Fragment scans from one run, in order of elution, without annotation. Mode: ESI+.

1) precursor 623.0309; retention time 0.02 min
540.006: 100
623.031: 98
477.990: 39
558.017: 35
393.972: 24
475.994: 24
455.985: 22
415.974: 14
413.976: 14
541.011: 13
331.953: 11
289.944: 8
351.960: 8
353.957: 6
478.984: 5
287.948: 5
329.959: 5
457.986: 5
559.024: 5
269.935: 5
333.945: 5
291.943: 4
395.969: 4
391.976: 4
373.966: 4
309.953: 4

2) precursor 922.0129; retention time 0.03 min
922.013: 100
789.959: 4
790.010: 4
657.907: 3
301.145: 3
678.005: 3

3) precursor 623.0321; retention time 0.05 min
623.032: 100
540.006: 96
477.992: 38
558.016: 33
393.970: 25
455.987: 21
475.990: 21
413.977: 14
415.973: 11
331.953: 10
541.008: 9
351.960: 9
457.982: 6
395.964: 5
287.950: 5
290.926: 5
125.991: 5
478.990: 5
291.938: 5
289.941: 4
391.971: 4
559.025: 4
353.952: 4
373.964: 4
329.959: 4
311.941: 4
269.938: 3

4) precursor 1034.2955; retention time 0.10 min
413.264: 100
414.281: 23
644.021: 11
413.180: 10
415.272: 9
301.138: 7
454.295: 7
621.984: 6
189.016: 5
413.138: 5
217.074: 5
411.849: 4
202.075: 4
261.070: 4

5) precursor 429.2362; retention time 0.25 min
221.016: 100
280.089: 79
104.108: 40
296.062: 17
275.996: 17
236.993: 16
156.049: 15
195.010: 10
164.929: 9
222.020: 9
184.046: 8
291.973: 8
198.975: 8
280.038: 8
216.063: 7
179.978: 7
354.937: 6
365.101: 6
143.030: 5
277.105: 5
211.995: 5
313.907: 5
267.039: 5
122.926: 5
279.969: 5
364.118: 5

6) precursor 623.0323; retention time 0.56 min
540.006: 100
623.032: 93
477.989: 38
558.016: 28
475.994: 25
393.970: 23
455.987: 22
541.009: 14
415.973: 13
413.977: 13
331.953: 12
351.956: 9
289.941: 8
353.955: 6
457.981: 6
478.980: 5
287.949: 5
373.966: 5
290.925: 5
329.957: 4
333.943: 4
309.949: 4
204.971: 4
269.937: 4
291.938: 4
352.942: 4
247.930: 4
125.991: 4

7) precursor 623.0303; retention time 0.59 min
540.005: 100
623.032: 94
477.990: 44
558.015: 34
393.970: 27
475.994: 22
455.986: 21
413.976: 17
415.973: 14
541.005: 14
331.953: 13
351.963: 8
457.982: 7
289.943: 7
269.936: 6
353.959: 5
287.950: 5
333.950: 5
125.992: 5
391.974: 5
290.930: 5
373.959: 5
395.966: 4
245.940: 4
559.023: 4
274.931: 4
329.957: 4
478.980: 4
411.980: 4
267.937: 3
414.966: 3
476.995: 3
291.942: 3

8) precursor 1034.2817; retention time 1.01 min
413.263: 100
414.267: 29
413.213: 12
301.145: 11
644.016: 5
107.951: 5
183.094: 4

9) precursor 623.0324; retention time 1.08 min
540.006: 100
623.031: 88
477.989: 41
558.015: 31
393.971: 24
475.994: 22
455.988: 20
413.977: 16
415.973: 14
541.008: 13
331.956: 12
351.960: 9
287.948: 6
289.945: 6
457.982: 6
478.986: 5
353.954: 5
269.934: 5
309.953: 5
290.928: 5
125.989: 4
333.950: 4
416.957: 4
373.961: 4
329.961: 4
395.960: 3
291.937: 3
274.929: 3
247.934: 3
349.962: 3

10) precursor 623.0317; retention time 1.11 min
540.006: 100
623.033: 95
477.987: 40
558.018: 39
393.972: 29
475.995: 24
455.986: 24
413.974: 16
415.972: 16
331.955: 14
541.007: 12
351.959: 10
289.944: 9
457.984: 8
478.985: 6
373.967: 6
329.956: 6
269.939: 6
287.947: 5
559.016: 5
125.988: 5
204.974: 5
333.951: 4
353.956: 4
391.978: 4
395.970: 4
290.925: 4
291.939: 4
311.948: 4
352.949: 4
411.984: 4
494.001: 4
248.980: 3
245.939: 3

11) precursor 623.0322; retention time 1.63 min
540.005: 100
623.034: 97
477.989: 37
558.014: 31
475.994: 25
393.969: 23
455.987: 20
413.976: 14
415.976: 14
331.952: 11
541.007: 11
351.962: 10
289.941: 9
457.976: 7
353.949: 6
290.927: 6
287.947: 5
291.940: 5
395.966: 5
269.936: 5
329.960: 5
245.937: 4
478.984: 4
373.962: 4
125.994: 4
559.016: 4
333.947: 3
352.944: 3
292.925: 3
247.932: 3
456.991: 3
349.962: 3

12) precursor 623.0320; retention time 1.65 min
540.006: 100
623.031: 86
477.989: 44
558.018: 33
393.969: 25
475.996: 24
455.987: 21
413.974: 17
415.972: 16
331.954: 13
541.012: 12
351.959: 9
289.943: 8
457.981: 7
478.983: 6
269.936: 6
353.959: 6
416.959: 5
333.950: 5
287.945: 5
248.982: 4
395.966: 4
274.927: 4
371.969: 4
352.948: 4
373.959: 4
290.922: 4
311.947: 4
329.961: 4
291.939: 4
559.017: 4
204.973: 3

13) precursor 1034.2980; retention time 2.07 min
413.264: 100
414.256: 30
301.123: 15
415.260: 8
414.203: 7
413.089: 5

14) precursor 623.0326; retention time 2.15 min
540.006: 100
623.030: 91
477.988: 40
558.019: 39
475.994: 27
393.971: 25
455.989: 19
331.954: 13
415.970: 13
413.972: 12
541.010: 11
289.945: 9
351.960: 7
329.958: 6
457.981: 6
290.923: 5
353.951: 5
395.962: 5
269.935: 5
478.995: 5
559.010: 5
373.961: 4
274.928: 4
311.945: 4
349.961: 4
333.947: 4
287.946: 4
291.942: 3
416.960: 3

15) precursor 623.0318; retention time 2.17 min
540.007: 100
623.033: 86
477.990: 40
558.018: 37
475.994: 25
455.988: 23
393.970: 23
415.972: 17
413.973: 14
541.005: 12
351.961: 12
331.951: 12
289.943: 10
353.953: 7
287.949: 6
329.960: 6
395.969: 6
457.977: 6
352.946: 5
125.991: 5
559.024: 5
291.941: 4
414.964: 4
269.936: 4
411.984: 4
373.964: 4
333.944: 4
274.934: 4
371.968: 4
290.929: 4
494.006: 4
478.977: 4
311.936: 3

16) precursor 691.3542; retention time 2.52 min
301.071: 100
413.263: 40
301.141: 18
414.273: 12
302.077: 8
622.022: 6
303.061: 6
413.171: 6
438.175: 5
301.997: 5
641.493: 5
303.007: 5
416.250: 5
454.298: 5
171.003: 4

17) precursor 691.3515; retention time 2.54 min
301.071: 100
413.260: 47
302.072: 21
414.278: 14
301.145: 12
301.012: 9
416.967: 7
622.056: 7
301.125: 7
189.018: 6
392.118: 6
303.075: 5
413.179: 5
454.300: 5
371.131: 5
324.105: 5
413.120: 4
146.066: 4
154.937: 4
235.053: 4
337.178: 4
542.698: 4

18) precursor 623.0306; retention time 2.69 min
540.007: 100
623.031: 95
477.989: 38
558.017: 38
475.993: 25
393.971: 23
455.986: 20
415.972: 16
413.976: 15
331.957: 13
541.006: 12
351.958: 8
333.950: 7
289.942: 7
478.989: 6
559.022: 6
457.978: 6
373.965: 6
311.949: 6
353.955: 5
290.924: 5
291.940: 5
329.961: 5
287.946: 5
395.969: 5
269.936: 5
125.993: 4
204.973: 4
245.933: 4
309.953: 4
391.979: 4

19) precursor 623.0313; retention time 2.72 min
540.005: 100
623.032: 85
477.989: 42
558.019: 32
393.968: 25
475.996: 23
455.986: 18
415.974: 17
413.979: 15
541.010: 11
351.961: 11
331.947: 11
289.940: 8
457.981: 8
329.956: 6
353.950: 5
290.924: 5
287.945: 5
373.963: 5
333.945: 5
395.963: 4
269.935: 4
478.981: 4
539.888: 4
204.975: 4
416.966: 4
309.954: 3
559.021: 3
292.923: 3
311.950: 3
411.982: 3
125.991: 3

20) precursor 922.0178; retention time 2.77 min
922.020: 100
301.072: 20
645.044: 4
301.026: 4
623.935: 4
104.109: 3

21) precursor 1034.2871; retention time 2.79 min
413.265: 100
414.272: 20
104.102: 11
413.175: 8
644.012: 5
301.140: 5
454.242: 5
871.687: 5

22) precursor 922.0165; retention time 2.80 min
922.015: 100
301.071: 12
790.008: 4
302.071: 4
346.096: 3
104.104: 3
565.962: 3
721.276: 3
188.144: 3
840.978: 3

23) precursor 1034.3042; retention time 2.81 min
413.263: 100
414.269: 26
301.140: 13
415.279: 9
413.171: 8
184.074: 6
104.104: 5
238.101: 5

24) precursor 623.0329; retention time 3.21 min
540.006: 100
623.031: 82
558.018: 36
477.990: 36
475.995: 23
455.986: 22
393.970: 21
413.977: 16
331.950: 15
415.972: 14
541.005: 12
351.959: 10
457.980: 6
289.941: 6
478.984: 6
311.946: 5
287.948: 5
291.940: 5
333.949: 5
329.955: 5
269.936: 5
353.952: 5
290.927: 4
395.966: 4
309.948: 4
559.024: 4
352.940: 3
125.990: 3
206.972: 3
354.945: 3
349.967: 3

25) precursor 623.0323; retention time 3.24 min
540.006: 100
623.033: 88
477.991: 44
558.016: 39
475.992: 27
393.969: 25
455.985: 24
413.976: 17
415.970: 16
541.010: 13
351.960: 12
331.952: 11
478.992: 7
289.944: 7
457.982: 7
353.956: 6
287.945: 6
373.966: 6
125.993: 6
269.938: 5
559.026: 5
291.939: 5
416.955: 5
329.958: 5
311.946: 5
290.930: 4
395.969: 4
247.934: 4
349.966: 4
245.939: 4
292.924: 4
333.951: 4
371.967: 4
354.940: 3
414.965: 3
352.946: 3

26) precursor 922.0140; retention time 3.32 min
922.023: 100
413.270: 5
104.106: 4
842.612: 4
789.989: 4
797.632: 4
506.157: 4
294.144: 3
139.075: 3

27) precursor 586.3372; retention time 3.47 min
184.073: 100
104.109: 12
185.082: 11
104.094: 10
586.337: 9
568.315: 9
125.001: 8
450.213: 8
558.026: 7
196.109: 6
189.015: 5
413.209: 5
184.028: 5
200.006: 5
341.970: 5
413.259: 4
467.321: 4
182.023: 4
317.157: 4
155.022: 4
553.239: 4
313.035: 4
145.083: 4
462.056: 4

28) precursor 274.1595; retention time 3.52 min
184.074: 100
104.109: 41
262.217: 25
179.130: 15
124.998: 13
220.171: 13
221.171: 11
179.095: 9
241.007: 8
185.069: 8
107.090: 7
263.223: 7
105.114: 7
178.079: 6
137.082: 6
122.060: 6
217.096: 6
155.971: 6
150.059: 5
229.025: 5
103.048: 5
98.986: 5
173.040: 5
184.014: 5
226.154: 5
169.062: 5
178.124: 5
199.980: 5
182.164: 5
155.997: 5

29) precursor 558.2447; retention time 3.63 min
558.249: 100
184.063: 6
312.132: 5
522.237: 5
270.138: 5
161.066: 4
381.132: 4
145.090: 4
155.021: 4
193.075: 4
137.043: 4
256.067: 4
464.242: 3
262.025: 3

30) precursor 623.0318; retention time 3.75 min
540.006: 100
623.031: 98
477.990: 38
558.017: 36
475.992: 22
393.970: 21
455.986: 20
415.972: 16
413.977: 15
541.012: 12
331.951: 11
351.958: 9
289.942: 7
457.981: 7
353.955: 7
478.992: 6
287.948: 5
333.949: 5
291.938: 4
395.969: 4
391.973: 4
290.925: 4
373.965: 4
559.016: 4
329.956: 4

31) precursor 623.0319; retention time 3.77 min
540.006: 100
623.032: 95
477.987: 36
558.017: 34
475.994: 27
393.969: 24
455.988: 21
413.975: 15
415.972: 13
331.953: 10
541.012: 10
351.957: 8
289.943: 8
291.937: 6
269.937: 6
478.985: 6
457.983: 5
373.965: 5
395.962: 5
353.955: 5
292.927: 5
333.945: 4
391.974: 4
125.991: 4
311.944: 4
290.926: 3

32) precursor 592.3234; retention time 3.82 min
533.248: 100
409.255: 51
534.254: 29
104.108: 24
592.319: 13
410.258: 11
146.984: 7
184.073: 6
554.253: 5
535.253: 4
533.072: 4
535.213: 4
411.262: 3
353.231: 3
468.299: 2
176.989: 2
184.037: 2

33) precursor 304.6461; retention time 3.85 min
184.071: 100
240.097: 36
216.979: 32
104.104: 30
269.107: 29
287.115: 22
229.078: 21
247.090: 16
216.958: 15
215.093: 14
228.980: 13
261.098: 12
172.953: 12
192.963: 12
240.039: 10
243.093: 10
177.095: 10
257.060: 9
213.085: 9
185.076: 8
219.100: 8
234.984: 8
135.115: 8
287.081: 8
248.086: 8
198.969: 7
219.073: 7
125.000: 7
255.088: 7
258.032: 7
173.132: 7
275.119: 7
107.090: 6
224.103: 6
264.143: 6
270.099: 6

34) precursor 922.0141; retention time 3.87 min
922.012: 100
560.255: 13
104.108: 7
592.315: 6
533.256: 5
301.115: 4
533.209: 4
276.130: 4
521.216: 4
538.253: 4
277.096: 3

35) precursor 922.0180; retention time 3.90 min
922.016: 100
576.254: 8
560.246: 6
462.206: 4
104.108: 3
529.182: 3
464.107: 3
486.233: 3
155.098: 3

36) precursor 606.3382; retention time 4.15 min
547.260: 100
423.271: 73
104.108: 46
184.076: 44
548.264: 27
424.276: 19
547.180: 13
423.217: 12
424.236: 9
425.275: 7
104.079: 7
548.192: 6
146.968: 6
549.266: 6
347.133: 5
143.084: 5
281.139: 5
357.233: 5
321.147: 5
333.116: 5
257.186: 5
110.102: 4
419.082: 4
423.111: 4
174.983: 4
120.066: 4
375.058: 4
385.146: 4
560.205: 4
604.244: 4
184.029: 4
254.892: 4
375.107: 3

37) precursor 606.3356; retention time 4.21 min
547.256: 100
423.273: 38
548.264: 29
104.109: 28
184.073: 20
424.278: 18
281.130: 10
176.993: 9
548.195: 8
604.338: 7
563.205: 6
367.238: 6
570.194: 5
165.138: 5
423.198: 5
109.103: 4
549.243: 4
547.130: 4
125.003: 4
166.015: 4
179.101: 4
386.054: 4
96.044: 4
423.164: 3
551.175: 3
107.070: 3
229.138: 3

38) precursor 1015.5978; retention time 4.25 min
462.266: 100
480.276: 37
463.269: 29
498.287: 21
337.251: 17
464.271: 14
481.279: 11
516.295: 6
499.289: 6
338.254: 3
482.280: 3
465.276: 3
319.243: 3
517.302: 2

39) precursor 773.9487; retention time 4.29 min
462.266: 100
480.276: 41
463.269: 28
498.288: 27
337.252: 16
481.279: 14
464.269: 9
516.299: 8
499.292: 8
338.257: 4
482.276: 4
517.301: 3
319.241: 3
500.289: 2

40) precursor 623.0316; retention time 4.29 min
623.031: 100
540.007: 96
477.990: 38
558.016: 32
475.992: 23
393.968: 22
455.987: 20
413.978: 17
415.972: 16
541.007: 13
331.955: 11
351.959: 8
457.987: 8
289.943: 7
353.954: 5
478.982: 5
333.951: 5
269.938: 4
559.018: 4
291.937: 4
125.992: 4
287.948: 4
290.927: 4
395.967: 4

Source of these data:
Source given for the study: animalia
Mass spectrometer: maXis
Preparation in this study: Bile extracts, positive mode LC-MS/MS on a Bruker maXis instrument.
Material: bile
Method: positive mode LC-MS/MS, maXis
Title: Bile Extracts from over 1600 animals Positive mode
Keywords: Bile Acids, Animals, Bile Salts
Accession: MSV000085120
